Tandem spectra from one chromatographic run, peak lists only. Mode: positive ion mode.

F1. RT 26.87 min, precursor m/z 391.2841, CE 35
149.025; 100 | 150.044; 6 | 166.980; 18 | 260.202; 10 | 260.880; 6 | 279.027; 40 | 298.978; 4 | 309.069; 8 | 327.044; 15 | 328.124; 4 | 328.999; 3 | 344.303; 3 | 345.052; 8 | 346.110; 5 | 347.062; 3 | 354.076; 3 | 372.173; 6 | 374.154; 4

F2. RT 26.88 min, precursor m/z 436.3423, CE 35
355.232; 19 | 372.865; 13 | 390.253; 8 | 391.012; 100 | 395.075; 4

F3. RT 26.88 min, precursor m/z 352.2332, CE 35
111.079; 7 | 112.952; 22 | 114.961; 6 | 122.967; 13 | 126.968; 3 | 131.087; 5 | 139.004; 5 | 150.150; 4 | 160.928; 4 | 197.052; 4 | 201.123; 5 | 254.833; 11 | 271.044; 4 | 276.081; 7 | 278.012; 5 | 288.842; 100 | 292.300; 3 | 306.277; 19 | 307.056; 8 | 311.197; 32 | 316.688; 7 | 324.380; 5 | 334.258; 35 | 335.236; 7 | 337.177; 6

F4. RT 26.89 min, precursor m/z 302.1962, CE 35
101.139; 9 | 125.041; 4 | 199.857; 6 | 203.152; 7 | 237.285; 13 | 239.010; 93 | 256.009; 12 | 257.075; 81 | 260.896; 100 | 266.924; 26 | 272.130; 4 | 274.049; 6 | 278.730; 11 | 284.210; 46 | 285.040; 25 | 286.075; 3 | 289.823; 9 | 292.967; 11

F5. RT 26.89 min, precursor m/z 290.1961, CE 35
110.065; 4 | 147.130; 12 | 165.210; 3 | 172.141; 8 | 185.190; 19 | 191.139; 15 | 208.204; 3 | 211.132; 6 | 212.099; 12 | 226.196; 13 | 227.202; 100 | 229.939; 6 | 237.002; 5 | 244.304; 28 | 245.094; 55 | 246.269; 7 | 248.993; 63 | 254.108; 3 | 257.845; 3 | 266.861; 6 | 272.270; 63 | 273.040; 26 | 280.859; 6

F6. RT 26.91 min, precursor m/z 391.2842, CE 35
149.048; 100 | 150.143; 4 | 167.011; 23 | 259.281; 3 | 278.871; 41 | 309.130; 4 | 326.898; 16 | 327.895; 3 | 329.036; 3 | 345.181; 6 | 346.046; 4 | 347.044; 6 | 350.029; 5 | 372.135; 4 | 373.260; 7

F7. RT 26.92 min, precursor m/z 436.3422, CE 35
355.050; 22 | 372.969; 13 | 390.928; 100 | 418.164; 9

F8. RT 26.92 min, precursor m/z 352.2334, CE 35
115.145; 5 | 129.143; 6 | 131.051; 13 | 137.135; 13 | 139.074; 11 | 154.855; 5 | 157.181; 8 | 159.070; 24 | 165.168; 7 | 173.089; 11 | 195.095; 6 | 210.228; 5 | 217.133; 5 | 230.769; 8 | 271.198; 14 | 279.228; 15 | 282.286; 5 | 288.289; 43 | 288.927; 88 | 305.679; 7 | 307.209; 15 | 309.091; 7 | 311.276; 19 | 315.960; 10 | 317.344; 6 | 324.055; 17 | 328.884; 11 | 334.330; 100

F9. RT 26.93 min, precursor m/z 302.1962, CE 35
156.138; 4 | 161.141; 5 | 164.210; 3 | 173.150; 7 | 178.795; 4 | 181.036; 4 | 197.225; 6 | 214.272; 5 | 217.171; 10 | 221.157; 12 | 230.753; 4 | 232.054; 6 | 239.145; 96 | 243.129; 8 | 256.868; 100 | 260.714; 72 | 267.296; 5 | 273.874; 11 | 284.173; 70 | 285.106; 21 | 289.997; 4

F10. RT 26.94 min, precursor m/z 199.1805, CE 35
74.031; 59 | 100.127; 25 | 117.124; 6 | 121.060; 3 | 153.035; 6 | 157.969; 100 | 163.067; 4 | 181.065; 34

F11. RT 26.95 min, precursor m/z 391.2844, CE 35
149.030; 100 | 150.099; 4 | 167.038; 20 | 279.103; 33 | 309.264; 4 | 326.998; 10 | 345.115; 7 | 347.142; 3 | 372.146; 6 | 373.049; 7 | 374.010; 4

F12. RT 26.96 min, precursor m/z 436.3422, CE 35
355.212; 25 | 373.252; 5 | 391.195; 100 | 417.708; 5 | 418.328; 4

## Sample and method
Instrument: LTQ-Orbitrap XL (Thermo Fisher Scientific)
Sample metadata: blank injection
Title: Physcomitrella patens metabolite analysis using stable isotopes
